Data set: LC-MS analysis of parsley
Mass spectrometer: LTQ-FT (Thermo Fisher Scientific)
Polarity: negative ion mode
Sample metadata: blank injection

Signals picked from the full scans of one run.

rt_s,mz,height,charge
5684,1105.474,2.0e3,-
5684,501.016,9.3e2,-
5684,353.215,9.2e2,-
5684,855.491,7.9e2,-
5684,390.276,7.7e2,-
5684,805.509,7.2e2,-
5686,502.470,1.3e3,-
5686,475.232,6.9e2,-
5689,449.312,1.4e3,-
5689,325.148,1.3e3,-
5689,1118.885,1.2e3,-
5692,576.973,2.1e3,-
5692,614.183,1.5e3,-
5695,405.268,1.4e3,-
5695,444.245,1.1e3,-
5695,520.844,1.0e3,-
5695,508.813,8.8e2,-
5697,921.210,1.2e3,-
5697,544.280,1.0e3,-
5697,390.275,9.3e2,-
5697,520.090,8.4e2,-
5697,450.226,7.2e2,-
5700,297.243,1.5e3,-
5700,313.238,1.4e3,-
5703,379.244,1.8e3,-
5703,232.925,1.6e3,-
5703,370.869,1.1e3,-
5703,497.342,8.0e2,-
5706,408.287,2.0e3,-
5706,444.245,1.4e3,-
5706,445.221,1.3e3,-
5706,482.319,8.8e2,-
5706,463.273,8.7e2,-
5708,614.172,1.5e3,-
5708,501.016,1.0e3,-
5708,620.180,7.1e2,-
5711,789.634,2.0e3,-
5711,345.472,1.4e3,-
5711,921.235,1.4e3,-
5711,408.268,1.2e3,-
5711,325.150,1.1e3,-
5711,251.071,9.9e2,-
5711,711.487,8.3e2,-
5714,345.465,1.5e3,-
5714,600.342,1.3e3,-
5714,325.145,1.3e3,-
5714,267.232,7.7e2,-
5717,285.243,9.2e2,-
5717,390.276,8.5e2,-
5717,400.255,7.1e2,-
5719,467.232,2.1e3,-
5719,313.238,1.1e3,-
5719,383.257,9.6e2,-
5719,1035.840,9.5e2,-
5719,444.227,8.6e2,-
5722,398.258,1.4e3,-
5722,310.902,1.0e3,-
5722,490.130,8.7e2,-
5722,311.223,7.4e2,-
5722,311.168,6.9e2,-
5725,1105.319,1.1e3,-
5725,563.543,1.0e3,-
5725,594.963,9.2e2,-
5725,670.715,7.3e2,-
5728,519.965,1.2e3,-
5728,448.262,1.1e3,-
5728,532.130,8.6e2,-
5728,963.545,7.5e2,-
5730,1105.449,2.3e3,-
5730,345.462,1.6e3,-
5730,325.141,1.4e3,-
5730,370.869,1.3e3,-
5730,921.219,1.2e3,-
5730,394.815,1.1e3,-
5730,225.062,1.0e3,-
5730,559.888,9.6e2,-
5730,460.617,9.4e2,-
5730,290.919,7.7e2,-
5730,263.212,7.6e2,-
5733,552.720,2.5e3,-
5733,232.925,1.5e3,-
5733,325.132,8.8e2,-
5733,894.656,7.6e2,-
5736,368.495,1.6e3,-
5736,408.268,1.2e3,-
5736,957.137,1.2e3,-
5736,313.239,1.1e3,-
5739,444.245,1.6e3,-
5739,502.482,1.4e3,-
5739,445.221,1.4e3,-
5739,368.488,1.1e3,-
5739,310.902,9.5e2,-
5739,460.610,8.4e2,-
5741,421.263,2.5e3,-
5741,404.255,1.0e3,-
5741,330.980,9.3e2,-
5741,550.141,8.4e2,-
5741,444.227,7.5e2,-
5741,425.181,7.3e2,-
5744,345.457,1.0e3,-
5744,747.872,9.7e2,-
5744,565.342,8.5e2,-
5744,325.137,8.1e2,-
5744,482.212,7.0e2,-
5747,424.274,1.6e3,-
5747,544.280,8.8e2,-
5750,709.539,1.1e3,-
5750,883.446,7.8e2,-
5752,508.813,7.8e2,-
5752,483.183,6.9e2,-
5755,430.973,2.2e3,-
5755,520.844,1.1e3,-
5755,670.717,8.4e2,-
5758,339.236,2.5e3,-
5758,368.499,9.8e2,-
5758,361.278,7.8e2,-
5760,789.623,2.1e3,-
5760,444.245,1.8e3,-
5760,263.213,9.3e2,-
5760,430.248,8.5e2,-
5760,371.226,8.3e2,-
5760,844.093,8.2e2,-
5763,343.267,2.4e3,-
5763,449.382,1.1e3,-
5763,1044.935,1.1e3,-
5763,507.221,9.8e2,-
5763,893.652,9.7e2,-
5766,379.244,2.0e3,-
5766,502.495,1.7e3,-
5766,412.237,1.1e3,-
5766,605.176,1.0e3,-
5766,383.257,9.5e2,-
5766,565.611,9.4e2,-
5766,460.620,9.3e2,-
5766,801.530,8.4e2,-
5766,544.966,8.0e2,-
5766,426.243,7.9e2,-
5769,425.189,1.1e3,-
5769,559.454,7.3e2,-
5771,917.453,1.3e3,-
5771,482.212,8.9e2,-
5771,694.955,8.6e2,-
5771,449.944,8.3e2,-
5771,475.232,8.1e2,-
5774,398.258,2.3e3,-
5774,1094.933,7.7e2,-
5774,263.218,7.0e2,-
5777,389.236,1.1e3,-
5780,502.503,1.7e3,-
5780,392.292,9.7e2,-
5782,830.417,1.1e3,-
5782,310.902,1.1e3,-
5782,701.558,1.1e3,-
5782,390.276,8.8e2,-
5782,559.890,8.0e2,-
5782,421.244,6.8e2,-
5785,339.236,2.5e3,-
5785,1129.422,1.2e3,-
5785,394.821,1.2e3,-
5785,747.872,8.4e2,-
5785,518.218,8.4e2,-
5785,446.242,8.1e2,-
5785,251.071,8.0e2,-
5788,412.237,1.4e3,-
5788,285.243,1.2e3,-
5788,960.971,9.7e2,-
5788,225.062,7.4e2,-
5788,353.215,7.0e2,-
5790,449.312,1.5e3,-
5790,467.250,8.9e2,-
5790,705.573,7.0e2,-
5793,398.258,1.9e3,-
5793,425.191,1.1e3,-
5796,1105.440,2.3e3,-
5796,232.925,1.5e3,-
5796,519.338,1.3e3,-
5796,1105.195,1.3e3,-
5796,921.207,1.3e3,-
5796,957.133,1.1e3,-
5796,481.996,1.1e3,-
5796,516.481,8.9e2,-
5796,263.209,8.0e2,-
5796,479.532,7.1e2,-
5799,482.320,8.7e2,-
5799,513.201,6.9e2,-
5801,345.463,1.7e3,-
5801,368.491,1.5e3,-
5801,276.370,9.6e2,-
5801,548.193,7.6e2,-
5804,789.638,2.4e3,-
5804,737.506,1.0e3,-
5804,404.255,1.0e3,-
5807,438.253,1.6e3,-
5807,450.790,1.3e3,-
5807,325.147,1.1e3,-
5807,441.280,1.0e3,-
5807,519.966,9.8e2,-
5807,463.273,9.0e2,-
5807,747.871,9.0e2,-
5807,481.244,8.3e2,-
